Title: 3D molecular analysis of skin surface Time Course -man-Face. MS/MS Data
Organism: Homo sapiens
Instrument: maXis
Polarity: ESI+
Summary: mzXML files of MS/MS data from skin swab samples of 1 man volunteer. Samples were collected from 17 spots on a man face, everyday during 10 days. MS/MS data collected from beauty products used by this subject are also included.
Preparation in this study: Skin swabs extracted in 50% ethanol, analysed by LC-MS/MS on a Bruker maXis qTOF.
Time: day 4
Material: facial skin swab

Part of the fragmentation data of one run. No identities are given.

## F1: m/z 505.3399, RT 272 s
m/z|intensity
139.1098|57
162.1018|38
203.0321|38
227.0610|67
235.0720|40
249.1176|52
274.8925|79
275.1301|88
279.1559|76
281.1447|62
283.0869|72
295.0176|52
319.1910|100
341.2282|57
373.1945|67
410.1876|43
426.2686|76
432.8812|66
446.1959|83
461.2798|53
469.2003|83
490.2720|31
496.7850|85
498.2055|69
503.2454|40
503.3170|78
503.7160|24

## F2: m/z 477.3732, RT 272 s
m/z|intensity
143.1172|18
156.0473|40
178.1059|49
221.0698|18
238.8373|21
245.1316|13
249.1428|14
250.1757|100
250.2108|35
251.1353|50
251.1754|63
259.0568|24
259.1625|24
293.0927|10
321.2460|17
342.0482|32
343.2054|40
349.2530|24
362.7452|38
415.2905|22
428.2145|41
438.9940|37
461.2627|22
463.1711|23
475.2433|58

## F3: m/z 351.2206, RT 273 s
m/z|intensity
153.0902|100
207.0790|63
222.1215|80
226.9919|72
227.2408|50
237.1393|28
259.0439|94
275.7576|83
290.9668|43
299.1891|59
332.0296|46
349.1334|91
349.2010|98

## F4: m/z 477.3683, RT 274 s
m/z|intensity
109.1031|30
149.0952|16
211.0590|18
214.9587|3
217.0517|26
218.9353|15
250.1080|21
250.1784|100
250.2969|6
251.1825|12
255.0647|19
262.1637|20
266.1457|15
267.1695|14
287.1532|15
411.2361|12
436.0629|26
437.1234|14
453.2443|20
453.3545|7
457.2446|14
463.3294|13
468.1185|10
475.2692|21
475.3289|15

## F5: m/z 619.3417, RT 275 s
m/z|intensity
125.0940|89
153.0902|83
169.0157|80
185.0354|67
193.0807|78
203.0830|83
232.8920|69
244.1632|65
245.0721|78
260.1340|98
289.1837|89
313.2202|63
322.1632|98
327.1263|63
341.2279|85
367.1859|65
390.1620|44
391.2045|67
391.9962|50
393.2305|72
406.2504|63
407.2339|78
435.2361|50
457.3636|74
458.2920|74
462.2117|46
462.4771|63
473.9195|59
491.2990|69
501.2127|61
543.2627|65
549.3661|59
575.9439|82
597.1619|100
617.3091|52
617.3519|91

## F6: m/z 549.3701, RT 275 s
m/z|intensity
125.0918|71
174.8825|60
177.0898|40
186.0711|81
191.0974|49
230.0849|41
250.1614|41
265.0136|48
267.1238|83
281.1244|54
288.9197|56
291.2791|83
295.1849|89
297.1338|65
309.1790|46
311.1805|56
317.1458|44
319.2191|86
333.1583|41
347.2173|40
351.1634|79
353.1242|60
357.1713|49
361.2301|57
368.1820|48
414.8846|65
415.1685|63
415.2658|52
455.7943|44
485.7473|60
487.1301|51
532.9808|65
533.3163|79
547.2177|38
547.2877|78
547.3679|100

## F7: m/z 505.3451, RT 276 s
m/z|intensity
140.0480|81
165.0929|58
167.0885|70
225.7522|79
239.2035|45
250.1774|74
255.2619|72
277.1343|62
279.1658|68
280.1110|58
297.1272|66
317.2028|100
318.1429|70
343.7549|60
345.1106|51
349.0818|62
354.1575|94
365.1486|38
399.3761|72
401.1919|89
408.2912|68
415.0836|36
417.2192|64
424.5075|55
440.2147|60
441.8217|58
451.2509|49
461.1686|94
468.3470|62
485.2171|53
489.2501|62
499.7749|74
503.2247|60
503.2960|83
503.3363|53

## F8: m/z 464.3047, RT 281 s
m/z|intensity
137.1026|59
207.0557|56
221.1521|66
239.1752|48
245.1403|85
249.1798|48
259.9186|15
267.1429|25
300.9227|61
306.1552|57
345.1948|80
376.2102|74
380.1582|66
381.2105|52
382.2566|74
421.9597|8
423.1626|72
432.2881|51
444.1707|67
447.4864|44
447.6843|93
461.2405|100
461.3727|41
462.2497|51

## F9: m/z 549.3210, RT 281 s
m/z|intensity
133.1006|74
172.1217|71
227.1594|68
228.2797|76
231.1212|82
233.0830|62
234.9799|42
265.1720|58
275.1889|41
279.9205|68
281.1339|52
284.8940|55
293.1772|65
306.1447|83
307.1590|58
320.2579|42
330.1422|52
335.1844|38
336.2383|47
337.1696|100
345.8126|56
347.1797|50
355.1200|61
383.2105|53
417.1370|73
471.1152|41
471.2362|67
485.3256|64
509.4801|67
509.9744|48
511.1842|45
521.2911|85
533.3109|70
546.2459|53
546.3326|45
547.2935|68

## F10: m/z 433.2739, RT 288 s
m/z|intensity
121.0404|40
176.1086|42
241.2269|34
244.8541|17
245.0877|45
245.1500|60
246.1576|50
253.1324|41
275.1761|33
307.2641|39
308.2872|31
316.2426|43
320.2156|47
323.2787|44
333.1293|23
343.1313|27
357.1525|30
362.1121|22
365.2831|100
365.7266|20
366.2292|19
366.2836|37
373.1365|31
411.1875|31
414.2767|28
429.2774|36
431.2835|28

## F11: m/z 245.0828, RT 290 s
m/z|intensity
91.0562|23
132.9653|17
143.9899|4
202.0180|17
207.1506|15
207.1707|9
214.1584|6
229.1801|16
243.1908|21
245.0801|100

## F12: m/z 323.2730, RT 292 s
m/z|intensity
98.0789|17
107.0505|14
113.1333|16
138.1255|13
147.0776|12
211.0966|10
235.1115|15
249.2148|9
261.2878|8
262.2133|100
262.7988|13
263.2139|27
263.8032|8
264.2236|11
265.2437|12
278.2087|14
280.2289|18
281.1477|9
281.1882|14
283.7501|13
285.2742|12
290.0067|14
301.0164|15
304.1045|10
321.1530|13
321.1993|12
321.2529|12

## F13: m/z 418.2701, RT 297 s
m/z|intensity
91.0542|70
97.1016|84
139.0510|89
157.0831|91
168.0777|98
229.1434|57
245.0659|55
267.7259|100
297.2401|52
303.1819|54
316.1789|84
317.3727|89
348.0151|11
349.0146|46
372.3372|32
374.8994|75
375.1576|80
389.2072|39
389.2425|32
400.2508|82
403.2352|46
415.1927|41

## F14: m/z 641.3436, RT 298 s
m/z|intensity
112.0477|54
197.0809|81
212.0983|72
223.1727|74
226.9438|78
255.0201|100
280.0675|54
310.2753|61
323.2537|81
329.1814|69
335.1484|70
339.1575|50
340.0634|52
374.1060|67
421.8500|37
435.1696|44
436.1708|54
437.1939|67
469.7000|9
475.2549|46
497.2903|54
505.2757|44
509.3057|72
514.7281|91
525.2026|59
530.8234|56
574.1636|26
597.1279|48
602.3237|44
624.3212|35
639.2863|65
639.3245|48
641.3349|96

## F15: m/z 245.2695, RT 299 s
m/z|intensity
107.9648|98
116.0393|92
119.0863|100
120.0505|90
140.9515|80
205.1987|76
213.1431|58
217.8617|70

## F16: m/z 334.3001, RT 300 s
m/z|intensity
75.9036|15
108.0826|22
116.1014|18
123.0765|22
130.8714|22
136.1165|13
148.1077|15
219.8786|17
222.2104|23
239.2248|16
248.2260|24
257.9909|20
261.2266|18
263.0344|15
263.2507|14
268.2643|21
269.1608|22
269.2685|18
280.2581|52
298.2696|29
309.0704|24
316.2841|100
317.1850|14
317.2827|50
329.3403|8
332.1854|17
332.3072|29

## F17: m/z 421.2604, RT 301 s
m/z|intensity
120.0897|34
216.9284|42
217.0164|30
233.0864|28
281.1510|25
290.2304|21
295.1986|21
303.1507|16
317.8693|20
318.7321|34
338.2843|23
339.2797|23
342.1513|25
345.1399|31
373.0942|4
381.1917|22
383.2228|21
387.2504|23
399.1968|32
401.2434|20
403.2113|24
406.8202|31
419.2459|38
421.2594|100

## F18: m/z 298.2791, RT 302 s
m/z|intensity
103.9939|11
107.9667|14
112.0729|9
115.0571|11
126.0912|13
131.0421|10
152.1483|17
155.0417|6
197.1869|16
214.2143|16
237.1390|10
239.0246|11
240.2366|16
248.2290|10
250.2557|16
251.8608|4
251.9588|4
252.2653|20
252.7619|12
257.2475|11
258.2465|13
260.2462|16
262.2503|13
263.2408|33
265.8987|7
268.2633|18
271.0741|14
278.2383|5
279.2303|13
280.1205|12
280.1672|13
280.2622|100
280.8172|6
281.1241|20
281.2701|12
298.2758|44

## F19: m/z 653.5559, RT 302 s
m/z|intensity
185.9976|12
206.9041|9
211.0501|8
228.0543|15
249.1611|8
284.1120|10
284.9110|10
299.1612|7
310.1664|7
310.2785|8
311.2856|14
316.2848|10
337.0946|20
337.1223|9
338.2158|7
338.2673|100
339.2048|10
339.2640|59
340.2724|7
342.2394|7
356.2613|7
365.1480|10
408.8215|10
423.9493|7
449.2399|12
473.2780|13
489.2449|10
548.3123|14
575.7428|15
610.5032|11
613.3096|8
621.3751|8
623.3314|7
650.3163|10
651.3127|8
651.3623|8

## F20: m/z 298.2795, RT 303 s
m/z|intensity
83.0636|41
139.1192|29
177.1589|27
181.0477|29
238.2103|26
239.2343|27
240.2375|27
241.0355|30
250.2530|23
253.1105|31
255.1284|31
256.1435|34
257.2501|32
259.0536|18
262.2541|19
268.2736|16
278.2455|24
280.2609|100
281.2729|32
298.2814|36

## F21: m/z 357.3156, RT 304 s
m/z|intensity
114.0498|18
155.0147|9
159.0780|28
176.1008|23
254.2502|100
255.2456|29
256.9214|20
291.2149|25
297.0964|20
297.2627|20
304.1013|15
338.2677|21
340.2607|23
341.2431|94
342.2428|23
343.1870|8
345.3621|29
355.1546|25
355.2138|26
355.2785|32

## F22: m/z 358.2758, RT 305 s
m/z|intensity
115.0853|51
141.0251|27
159.0698|46
160.0736|41
162.0590|23
200.1980|39
254.2460|78
265.2704|28
282.1272|52
288.9172|49
293.9492|57
337.1016|42
341.1848|57
341.2433|100
342.2223|56
342.2475|48
343.2466|39
347.9048|53
356.2500|36

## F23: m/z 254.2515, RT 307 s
m/z|intensity
108.0083|34
117.0169|27
121.0952|34
122.9883|24
123.1097|43
125.1075|38
143.1029|30
145.1027|36
153.1248|20
163.1119|30
166.1354|34
173.1551|38
186.1038|39
193.0449|33
193.1224|29
195.2135|34
197.0336|34
207.1737|35
209.1176|26
209.1925|35
220.2213|36
224.1224|34
224.2332|53
225.2382|29
227.1239|39
227.8384|24
229.0416|44
229.2254|39
235.1208|28
237.1892|53
237.2246|100
239.1635|33
239.1943|43
243.0668|38
252.1488|43

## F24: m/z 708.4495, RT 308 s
m/z|intensity
164.0410|30
181.7983|29
213.1026|22
276.1577|27
322.1385|26
333.1731|33
339.9903|31
348.1380|24
363.2002|25
381.0716|24
381.2348|21
384.0301|15
391.2245|35
420.2453|36
427.2677|27
437.1914|100
438.1619|27
438.1978|47
457.2192|24
467.0041|19
497.7125|21
507.2242|24
510.1150|26
571.0494|13
582.0457|16
647.2453|31
656.5447|19
672.5112|11
680.4313|18
688.3456|13
690.3784|17
691.3619|19
693.3834|23
706.1826|17
706.3624|20
706.5582|29

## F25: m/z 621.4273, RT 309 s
m/z|intensity
80.1081|22
107.0835|18
133.0962|25
144.0902|27
174.9325|25
182.0854|27
205.1189|26
264.1621|27
291.1229|26
294.2316|22
306.2218|18
311.2753|21
328.1531|20
328.2288|23
333.1729|24
337.1043|27
337.2000|25
380.2674|24
427.9094|19
436.2415|25
442.1602|18
451.2209|25
496.3986|21
537.2211|31
540.0434|28
550.3742|19
561.3451|21
565.0435|19
587.5803|25
602.4067|20
613.3199|23
617.0964|28
619.1005|25
619.3461|45
619.7643|27
621.4207|100

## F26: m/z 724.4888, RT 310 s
m/z|intensity
151.1166|18
227.1357|16
239.0925|15
242.1180|18
249.1865|17
258.2947|18
264.0683|14
298.1021|13
314.1296|17
319.9414|13
381.1140|14
385.1539|13
391.2321|17
398.8350|14
409.2123|13
437.1905|100
437.3521|13
438.1959|22
439.1978|12
441.2358|15
445.1829|20
454.2107|10
481.2178|14
590.1063|24
605.3755|14
627.1191|20
639.3647|17
645.9188|19
666.1103|12
668.1203|11
670.0096|17
688.4182|16
705.3889|13
721.9030|13
722.3945|12
722.6358|26

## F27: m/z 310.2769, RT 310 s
m/z|intensity
123.0766|36
124.0102|61
135.0413|80
155.9727|32
181.0879|61
187.8238|73
220.0707|71
240.8996|75
245.1565|66
246.0704|48
253.1738|73
255.1252|59
263.1606|48
264.8389|98
272.1505|54
274.7968|64
284.6865|100
293.1779|68
301.1617|59
308.1234|63

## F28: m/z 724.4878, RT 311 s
m/z|intensity
204.8939|43
255.0902|24
303.1129|39
324.1170|45
357.2055|19
365.7384|40
378.1052|34
393.2072|34
408.9511|28
432.0120|11
437.1915|100
438.1854|26
438.9774|14
459.3028|5
517.3328|32
523.2847|35
523.3165|30
543.1844|19
546.1340|29
571.2444|37
572.1677|26
592.2942|17
616.7955|22
631.1585|13
635.2603|36
652.4459|33
716.1611|70
720.7545|46
721.3359|29
721.3547|43
721.4546|15

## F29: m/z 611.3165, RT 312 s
m/z|intensity
194.8798|29
247.0985|23
278.1955|5
292.8780|17
296.0851|33
298.1194|44
303.1162|27
308.1266|38
308.1860|40
310.2668|100
311.2298|13
311.2737|48
313.1322|19
325.0383|22
325.1962|33
335.1850|40
362.1387|15
399.1374|60
421.2004|51
448.2118|28
536.2991|43
543.2908|21
549.3571|35
563.8427|43
564.2066|32
568.2559|23
591.3739|31
607.3510|45
609.3195|20

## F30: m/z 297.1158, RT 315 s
m/z|intensity
107.0915|100
142.9264|84
151.0185|63
154.1284|67
188.1152|47
217.0688|71
221.0869|73
223.1277|47
225.0852|69
226.9464|53
227.0663|55
237.2246|43
239.2336|94
240.2444|75
257.1376|69
257.1791|96
257.2413|78
259.2099|78
263.2405|69
269.1342|71
278.1816|86
278.2081|24
282.9254|59
294.1594|22
295.1331|55
295.1638|76
